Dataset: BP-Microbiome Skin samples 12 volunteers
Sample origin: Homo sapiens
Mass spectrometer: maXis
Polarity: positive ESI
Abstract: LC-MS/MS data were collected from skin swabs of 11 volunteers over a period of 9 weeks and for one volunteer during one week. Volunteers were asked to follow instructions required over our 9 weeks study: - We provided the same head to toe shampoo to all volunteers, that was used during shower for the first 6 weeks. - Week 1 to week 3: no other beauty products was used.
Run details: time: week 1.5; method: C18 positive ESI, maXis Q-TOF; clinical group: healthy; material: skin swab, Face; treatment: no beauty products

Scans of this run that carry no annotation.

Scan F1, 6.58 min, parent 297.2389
ms2 = [
    (133.0850, 285),
    (135.1223, 274),
    (137.1310, 155),
    (163.1104, 254),
    (176.9685, 274),
    (181.1342, 228),
    (183.1356, 238),
    (215.1645, 274),
    (217.1578, 290),
    (219.2104, 207),
    (237.2230, 280),
    (245.1915, 269),
    (245.2288, 248),
    (252.2391, 191),
    (260.1845, 191),
    (260.8102, 109),
    (269.0057, 191),
    (272.9424, 135),
    (279.2347, 999),
    (279.2848, 290),
    (280.2391, 274),
    (297.2410, 259)
]

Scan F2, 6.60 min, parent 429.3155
ms2 = [
    (99.0766, 68),
    (151.0939, 90),
    (173.0788, 51),
    (205.0480, 90),
    (275.1968, 57),
    (289.7937, 54),
    (309.2770, 159),
    (313.1539, 48),
    (316.2043, 75),
    (322.9922, 57),
    (324.3237, 999),
    (325.3258, 205),
    (325.3707, 132),
    (326.3605, 48),
    (327.3441, 53),
    (333.3044, 122),
    (334.2900, 73),
    (338.0515, 48),
    (343.2359, 57),
    (345.2055, 51),
    (352.2216, 62),
    (375.3132, 94),
    (399.2333, 58),
    (399.3008, 60),
    (403.2312, 55),
    (427.2140, 51),
    (427.3899, 210),
    (427.4461, 65)
]

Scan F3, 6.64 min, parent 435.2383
ms2 = [
    (90.9781, 127),
    (133.0908, 147),
    (239.1469, 130),
    (241.2173, 192),
    (273.0347, 154),
    (304.1611, 171),
    (309.2755, 188),
    (319.2237, 171),
    (320.2332, 123),
    (335.2215, 140),
    (339.2299, 198),
    (352.3340, 133),
    (355.2823, 999),
    (355.3442, 181),
    (356.2793, 356),
    (357.2392, 168),
    (357.2918, 120),
    (377.9448, 188),
    (379.1516, 175),
    (393.2702, 154),
    (395.1727, 157),
    (399.2854, 181),
    (417.2555, 140),
    (419.3454, 164),
    (433.1270, 161),
    (433.1932, 147),
    (433.3203, 175),
    (435.2337, 469)
]

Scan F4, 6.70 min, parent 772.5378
ms2 = [
    (81.0697, 41),
    (89.0580, 75),
    (121.0984, 44),
    (124.0821, 55),
    (127.1152, 50),
    (133.0852, 193),
    (134.0907, 60),
    (168.1068, 44),
    (188.1112, 45),
    (190.1205, 53),
    (191.1760, 58),
    (195.1171, 55),
    (221.1368, 64),
    (222.9141, 44),
    (253.0863, 41),
    (253.1242, 48),
    (253.2140, 539),
    (254.2156, 131),
    (283.3060, 53),
    (383.1831, 41),
    (433.2759, 81),
    (565.2537, 44),
    (755.5173, 85),
    (756.5192, 58),
    (767.6758, 48),
    (769.4355, 42),
    (770.9622, 48),
    (772.5378, 999)
]

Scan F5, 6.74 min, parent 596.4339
ms2 = [
    (89.0618, 132),
    (111.1206, 96),
    (133.0892, 112),
    (135.1156, 118),
    (149.0596, 185),
    (163.0762, 279),
    (164.0871, 104),
    (166.0947, 118),
    (177.1315, 151),
    (192.1792, 108),
    (221.1458, 134),
    (226.9391, 106),
    (253.2156, 999),
    (254.2135, 185),
    (255.2352, 114),
    (279.8269, 120),
    (281.2450, 142),
    (297.2392, 98),
    (305.8833, 116),
    (325.1435, 100),
    (325.2403, 112),
    (369.1312, 100),
    (383.1960, 136),
    (383.7371, 110),
    (415.2440, 136),
    (579.4130, 216),
    (579.5364, 118),
    (596.4326, 747)
]

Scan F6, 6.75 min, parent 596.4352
ms2 = [
    (89.0615, 61),
    (97.0627, 46),
    (107.0824, 73),
    (121.1008, 48),
    (123.1161, 77),
    (124.1162, 53),
    (133.0870, 133),
    (135.1155, 76),
    (149.0566, 103),
    (157.1239, 77),
    (163.0724, 75),
    (164.0742, 51),
    (177.1121, 69),
    (185.1509, 66),
    (191.1818, 107),
    (209.1925, 48),
    (221.1178, 54),
    (235.2110, 57),
    (253.2159, 999),
    (254.2200, 132),
    (265.1852, 50),
    (293.1802, 69),
    (326.2483, 50),
    (342.1064, 46),
    (579.4062, 264),
    (579.5684, 65),
    (580.4155, 88),
    (596.4341, 580)
]

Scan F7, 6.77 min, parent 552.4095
ms2 = [
    (80.9856, 42),
    (86.9561, 47),
    (89.0635, 44),
    (91.0557, 40),
    (109.1007, 62),
    (113.0885, 42),
    (121.1004, 104),
    (133.0883, 96),
    (135.1154, 47),
    (157.1188, 48),
    (177.1082, 61),
    (185.1521, 62),
    (191.1820, 78),
    (209.1898, 60),
    (210.1176, 91),
    (210.2214, 44),
    (218.1874, 44),
    (253.2149, 999),
    (254.2198, 330),
    (311.1695, 49),
    (315.2754, 44),
    (317.1702, 46),
    (385.2955, 43),
    (470.9900, 56),
    (531.3438, 49),
    (535.3828, 313),
    (536.3873, 101),
    (552.4083, 355)
]

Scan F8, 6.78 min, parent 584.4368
ms2 = [
    (105.0693, 402),
    (111.0408, 347),
    (121.0676, 548),
    (124.1206, 389),
    (135.1062, 500),
    (147.1189, 465),
    (177.1088, 465),
    (185.0156, 375),
    (188.1029, 534),
    (222.2614, 416),
    (228.1234, 389),
    (241.2149, 999),
    (242.2202, 721),
    (270.1809, 465),
    (276.1641, 354),
    (284.2536, 458),
    (314.1151, 381),
    (326.2553, 354),
    (355.2503, 437),
    (357.1713, 347),
    (374.2896, 409),
    (433.5074, 437),
    (435.3305, 458),
    (503.3208, 493),
    (567.4042, 354),
    (568.4163, 437),
    (581.3224, 395),
    (584.4406, 930)
]

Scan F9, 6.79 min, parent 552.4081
ms2 = [
    (89.0659, 420),
    (133.0851, 292),
    (174.1214, 281),
    (184.0948, 409),
    (191.1814, 298),
    (195.1226, 260),
    (199.1222, 337),
    (209.1917, 331),
    (223.0922, 260),
    (253.2125, 999),
    (254.2156, 624),
    (255.2255, 292),
    (267.2319, 281),
    (276.1840, 243),
    (283.1989, 254),
    (301.9047, 265),
    (317.6981, 265),
    (342.2021, 364),
    (373.0832, 260),
    (373.2426, 315),
    (391.7498, 381),
    (423.3198, 248),
    (435.2105, 353),
    (475.1758, 265),
    (535.3696, 309),
    (537.3994, 281),
    (538.5003, 248),
    (552.4148, 966)
]

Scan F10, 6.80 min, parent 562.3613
ms2 = [
    (89.0542, 278),
    (97.1058, 288),
    (131.0769, 252),
    (133.0838, 656),
    (145.1005, 252),
    (166.0998, 348),
    (177.1089, 267),
    (178.1050, 247),
    (191.1828, 247),
    (245.1326, 540),
    (271.2604, 262),
    (283.1855, 257),
    (293.7636, 353),
    (295.2579, 262),
    (296.9786, 308),
    (315.2862, 318),
    (365.2530, 257),
    (383.1909, 252),
    (405.2861, 293),
    (461.2690, 282),
    (465.3732, 585),
    (466.3829, 419),
    (480.4250, 323),
    (482.4012, 999),
    (483.4071, 726),
    (552.3868, 282),
    (557.2661, 282),
    (559.3704, 318)
]

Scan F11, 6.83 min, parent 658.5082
ms2 = [
    (95.0830, 347),
    (117.0892, 353),
    (133.0819, 326),
    (135.0969, 326),
    (166.0945, 310),
    (173.9954, 299),
    (228.1923, 262),
    (242.2191, 619),
    (335.2138, 337),
    (341.0590, 358),
    (374.7242, 320),
    (415.2231, 262),
    (437.3195, 272),
    (462.0759, 326),
    (464.1593, 272),
    (503.0601, 294),
    (521.4346, 262),
    (554.1024, 342),
    (575.2603, 294),
    (576.4116, 385),
    (577.4128, 262),
    (600.3798, 283),
    (613.4066, 267),
    (637.3779, 353),
    (641.4844, 342),
    (643.4905, 283),
    (656.3856, 326),
    (658.5020, 999)
]

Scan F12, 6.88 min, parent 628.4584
ms2 = [
    (87.0396, 477),
    (89.0560, 999),
    (113.0631, 557),
    (133.0883, 539),
    (155.0994, 566),
    (166.0868, 592),
    (199.1192, 513),
    (206.8997, 513),
    (212.1338, 521),
    (215.1790, 610),
    (221.1326, 601),
    (241.2127, 946),
    (254.1529, 530),
    (255.2306, 690),
    (265.1641, 530),
    (283.2610, 495),
    (284.2653, 521),
    (295.2747, 521),
    (313.1996, 601),
    (324.9388, 521),
    (439.8799, 575),
    (445.9253, 495),
    (447.4673, 619),
    (496.2745, 548),
    (585.3456, 513),
    (609.4396, 548),
    (611.4379, 893),
    (623.0848, 699)
]

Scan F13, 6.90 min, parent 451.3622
ms2 = [
    (89.0580, 496),
    (95.0848, 392),
    (123.0817, 464),
    (133.0849, 911),
    (169.1960, 392),
    (177.1087, 408),
    (189.1812, 528),
    (214.2293, 448),
    (241.2147, 999),
    (242.2214, 360),
    (257.2650, 424),
    (283.1720, 559),
    (283.2621, 431),
    (284.1729, 408),
    (300.1935, 471),
    (301.2829, 464),
    (322.0888, 368),
    (338.1135, 487),
    (339.2769, 376),
    (369.3055, 431),
    (396.2952, 368),
    (400.2586, 368),
    (406.2426, 480),
    (407.0043, 384),
    (432.3158, 503),
    (435.3219, 535),
    (436.3387, 424),
    (437.3192, 471)
]

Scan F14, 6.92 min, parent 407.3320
ms2 = [
    (89.0580, 206),
    (105.0652, 133),
    (124.1140, 121),
    (133.0851, 173),
    (177.1089, 139),
    (182.1390, 124),
    (195.1198, 130),
    (199.1278, 212),
    (230.2935, 164),
    (239.1499, 157),
    (241.2153, 288),
    (269.1755, 115),
    (270.2268, 118),
    (309.1321, 133),
    (309.1775, 164),
    (311.1837, 151),
    (325.2677, 999),
    (325.9001, 236),
    (326.2740, 333),
    (326.6830, 127),
    (327.0711, 121),
    (341.1988, 133),
    (369.2341, 145),
    (391.3106, 297),
    (398.2769, 173),
    (405.2337, 127),
    (405.3115, 233),
    (407.3265, 139)
]

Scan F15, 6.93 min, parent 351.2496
ms2 = [
    (133.0828, 160),
    (136.1226, 97),
    (147.1359, 224),
    (151.0940, 200),
    (185.1320, 70),
    (248.1736, 142),
    (275.1345, 115),
    (309.2021, 176),
    (309.6777, 109),
    (309.7302, 124),
    (313.2950, 121),
    (332.2218, 103),
    (333.3041, 185),
    (334.3049, 154),
    (335.2142, 121),
    (335.2506, 145),
    (347.3922, 54),
    (349.1693, 154),
    (351.2446, 999)
]

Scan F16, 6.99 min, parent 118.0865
ms2 = [
    (107.5165, 217),
    (118.0848, 999)
]

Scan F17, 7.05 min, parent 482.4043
ms2 = [
    (97.1029, 325),
    (101.0573, 321),
    (117.0849, 271),
    (121.0654, 249),
    (155.0945, 348),
    (177.1152, 262),
    (187.1525, 330),
    (196.1234, 249),
    (208.9119, 307),
    (210.1176, 267),
    (219.2104, 253),
    (232.1342, 325),
    (255.2282, 235),
    (271.1849, 221),
    (320.7632, 271),
    (325.2722, 217),
    (329.2929, 217),
    (393.2422, 380),
    (402.2339, 253),
    (403.2672, 321),
    (421.3625, 244),
    (424.3795, 330),
    (435.2558, 249),
    (462.3366, 244),
    (465.3778, 999),
    (467.2353, 267),
    (475.8357, 276),
    (482.3986, 624)
]

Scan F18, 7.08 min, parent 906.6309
ms2 = [
    (178.1130, 322),
    (226.9539, 282),
    (255.2327, 999),
    (256.2317, 751),
    (270.1712, 333),
    (270.9854, 344),
    (271.1917, 339),
    (281.2618, 401),
    (295.1656, 293),
    (297.2854, 310),
    (311.1591, 277),
    (334.2284, 395),
    (355.1342, 277),
    (362.2236, 288),
    (365.3023, 277),
    (430.3840, 350),
    (438.2972, 344),
    (471.2399, 288),
    (472.2292, 316),
    (553.3075, 277),
    (561.2809, 288),
    (563.4022, 299),
    (631.1801, 333),
    (848.6001, 277),
    (883.2770, 350),
    (886.2454, 282),
    (892.0903, 327),
    (906.6345, 926)
]

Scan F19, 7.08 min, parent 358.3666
ms2 = [
    (90.9761, 306),
    (91.0539, 340),
    (117.0570, 333),
    (151.1098, 116),
    (159.1162, 394),
    (163.0805, 306),
    (167.0234, 272),
    (192.1708, 380),
    (226.0862, 41),
    (234.8561, 258),
    (265.2693, 530),
    (268.9929, 204),
    (283.2056, 245),
    (297.3521, 150),
    (308.7267, 156),
    (310.3453, 809),
    (311.1135, 102),
    (322.3318, 156),
    (323.2533, 408),
    (323.3463, 333),
    (340.3633, 734),
    (341.3586, 258),
    (343.0299, 95),
    (343.2803, 265),
    (354.3891, 340),
    (356.2830, 360),
    (356.4129, 170),
    (358.3613, 999)
]

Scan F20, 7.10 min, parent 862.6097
ms2 = [
    (133.0793, 114),
    (174.8961, 119),
    (190.1178, 107),
    (215.1209, 86),
    (255.2312, 999),
    (256.2376, 299),
    (256.9625, 94),
    (257.2302, 89),
    (287.1670, 87),
    (338.1468, 107),
    (397.1906, 112),
    (413.3166, 143),
    (415.1343, 82),
    (421.2241, 112),
    (429.3083, 77),
    (435.3224, 80),
    (469.3350, 107),
    (516.2615, 117),
    (545.3448, 86),
    (546.3340, 84),
    (635.1771, 86),
    (665.2863, 93),
    (783.3760, 77),
    (845.5973, 96),
    (847.6064, 89),
    (859.8196, 86),
    (860.5718, 93),
    (862.6045, 616)
]

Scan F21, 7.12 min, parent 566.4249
ms2 = [
    (123.1126, 130),
    (124.0829, 202),
    (133.0804, 135),
    (133.1033, 154),
    (135.1201, 165),
    (157.1013, 133),
    (161.0201, 146),
    (177.1060, 133),
    (221.1396, 173),
    (223.2049, 146),
    (261.8933, 135),
    (265.1494, 138),
    (267.2293, 999),
    (268.2365, 436),
    (269.2371, 210),
    (289.2086, 138),
    (297.2628, 141),
    (302.8275, 146),
    (308.2901, 276),
    (311.2852, 141),
    (375.2170, 151),
    (384.8004, 165),
    (508.5191, 167),
    (522.2976, 151),
    (549.3892, 348),
    (550.4003, 260),
    (564.2044, 135),
    (566.4268, 555)
]

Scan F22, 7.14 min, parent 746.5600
ms2 = [
    (89.0572, 285),
    (90.0612, 134),
    (133.0812, 322),
    (134.9930, 142),
    (144.0797, 245),
    (177.1142, 341),
    (185.2131, 137),
    (191.9008, 157),
    (221.1349, 137),
    (265.2563, 148),
    (268.2402, 142),
    (295.2543, 157),
    (315.2862, 142),
    (345.2093, 145),
    (356.1051, 137),
    (397.1865, 222),
    (414.2557, 199),
    (417.3121, 154),
    (423.2296, 148),
    (642.9412, 176),
    (645.3024, 182),
    (679.1923, 137),
    (691.4429, 148),
    (729.5325, 242),
    (741.6106, 142),
    (744.0217, 196),
    (744.4576, 140),
    (746.5506, 999)
]

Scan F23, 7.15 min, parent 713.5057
ms2 = [
    (89.0619, 179),
    (107.0840, 176),
    (133.0856, 218),
    (177.1087, 268),
    (189.1732, 167),
    (195.1170, 151),
    (221.1278, 170),
    (254.2196, 142),
    (255.2320, 999),
    (255.2706, 198),
    (256.2374, 237),
    (256.2682, 156),
    (265.1722, 184),
    (273.1693, 142),
    (297.2690, 154),
    (311.2888, 273),
    (363.2837, 151),
    (389.1139, 181),
    (397.1871, 170),
    (497.3116, 190),
    (517.3574, 179),
    (668.1247, 181),
    (670.4648, 167),
    (688.9203, 167),
    (693.5459, 142),
    (697.9558, 176),
    (711.4763, 142),
    (713.5074, 279)
]

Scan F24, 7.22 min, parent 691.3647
ms2 = [
    (173.0816, 67),
    (200.0968, 67),
    (201.1189, 77),
    (237.0732, 80),
    (237.1436, 72),
    (243.1136, 62),
    (251.9017, 62),
    (257.1314, 61),
    (305.2576, 136),
    (347.2523, 67),
    (465.2954, 69),
    (517.3485, 66),
    (567.3724, 61),
    (571.4166, 211),
    (572.4114, 96),
    (580.1824, 67),
    (589.4333, 127),
    (589.4897, 61),
    (590.4266, 72),
    (591.4052, 116),
    (591.4478, 76),
    (611.3936, 61),
    (644.3790, 88),
    (660.0308, 61),
    (675.4520, 68),
    (675.4933, 66),
    (688.5398, 62),
    (691.3677, 999)
]

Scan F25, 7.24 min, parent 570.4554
ms2 = [
    (87.0379, 462),
    (132.9843, 437),
    (134.0870, 462),
    (177.1120, 579),
    (183.0956, 462),
    (187.0033, 495),
    (197.1105, 512),
    (213.1691, 613),
    (215.1445, 445),
    (226.9422, 462),
    (251.0665, 520),
    (253.1687, 487),
    (309.2722, 495),
    (336.1542, 420),
    (342.1730, 512),
    (512.3556, 470),
    (512.8632, 554),
    (515.3227, 487),
    (515.3569, 437),
    (519.3767, 445),
    (521.3793, 546),
    (521.8624, 462),
    (523.8557, 546),
    (524.3541, 588),
    (524.8593, 571),
    (547.4644, 453),
    (553.4155, 999),
    (568.3874, 445)
]

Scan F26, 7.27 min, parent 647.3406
ms2 = [
    (111.0849, 237),
    (125.0993, 458),
    (155.1046, 371),
    (156.0741, 232),
    (158.9683, 299),
    (205.1422, 273),
    (214.8528, 252),
    (239.0885, 252),
    (258.9997, 232),
    (305.2612, 304),
    (329.1779, 237),
    (331.1610, 232),
    (383.1608, 227),
    (413.3017, 319),
    (441.2141, 258),
    (451.3028, 273),
    (465.2913, 314),
    (481.3102, 330),
    (497.3829, 273),
    (526.6733, 252),
    (567.4584, 263),
    (568.4771, 278),
    (612.8708, 268),
    (615.8371, 268),
    (631.4452, 278),
    (644.5305, 335),
    (645.4208, 263),
    (647.3378, 999)
]

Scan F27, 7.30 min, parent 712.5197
ms2 = [
    (89.0604, 40),
    (111.1183, 52),
    (121.0996, 66),
    (123.1126, 40),
    (124.0828, 48),
    (127.1105, 39),
    (133.0863, 172),
    (146.0910, 44),
    (177.1054, 70),
    (199.1836, 39),
    (220.2357, 43),
    (221.1424, 43),
    (237.2188, 57),
    (256.8634, 51),
    (263.2364, 51),
    (281.2450, 999),
    (281.2966, 38),
    (282.2486, 316),
    (282.9377, 37),
    (283.2595, 67),
    (319.0563, 41),
    (325.2770, 40),
    (377.2296, 41),
    (519.3800, 41),
    (695.4942, 109),
    (696.4928, 90),
    (697.5141, 46),
    (712.5164, 647)
]

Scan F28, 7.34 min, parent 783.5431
ms2 = [
    (109.0679, 215),
    (111.0785, 186),
    (123.1126, 241),
    (133.0853, 193),
    (136.1202, 215),
    (175.0985, 193),
    (177.1035, 204),
    (178.1075, 204),
    (188.1028, 286),
    (220.1238, 238),
    (222.1369, 189),
    (266.7055, 200),
    (269.2468, 654),
    (271.1685, 238),
    (281.2435, 999),
    (282.2467, 520),
    (312.2821, 197),
    (341.2867, 204),
    (413.3154, 208),
    (441.2215, 472),
    (455.3487, 208),
    (457.3957, 215),
    (459.3067, 208),
    (598.3600, 200),
    (717.4698, 234),
    (775.9650, 189),
    (781.9461, 223),
    (783.5466, 286)
]

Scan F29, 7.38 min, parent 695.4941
ms2 = [
    (109.1034, 166),
    (127.1175, 109),
    (133.0867, 190),
    (137.0055, 113),
    (140.0731, 158),
    (177.1143, 287),
    (185.1186, 105),
    (203.1654, 111),
    (212.8267, 144),
    (219.2134, 164),
    (221.1312, 121),
    (239.8270, 127),
    (269.2475, 342),
    (281.2481, 999),
    (282.2494, 309),
    (299.2014, 99),
    (337.3178, 117),
    (347.1998, 101),
    (365.2115, 107),
    (367.1745, 109),
    (383.3167, 115),
    (411.3118, 103),
    (436.1901, 113),
    (529.2819, 101),
    (641.7882, 107),
    (679.3589, 103),
    (692.4642, 123),
    (695.4850, 358)
]

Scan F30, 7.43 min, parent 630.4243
ms2 = [
    (107.9643, 115),
    (114.0441, 137),
    (117.0915, 214),
    (131.0929, 113),
    (141.1622, 92),
    (177.1068, 117),
    (183.1036, 120),
    (185.1592, 97),
    (221.2256, 92),
    (254.1692, 93),
    (283.2460, 115),
    (284.2473, 93),
    (299.1947, 124),
    (302.1260, 93),
    (303.1635, 108),
    (309.2162, 117),
    (311.2910, 95),
    (321.2338, 117),
    (326.1912, 113),
    (375.2047, 187),
    (415.2553, 106),
    (492.8314, 101),
    (590.9246, 93),
    (604.0933, 113),
    (613.3830, 92),
    (627.4653, 153),
    (628.4944, 413),
    (630.4229, 999)
]
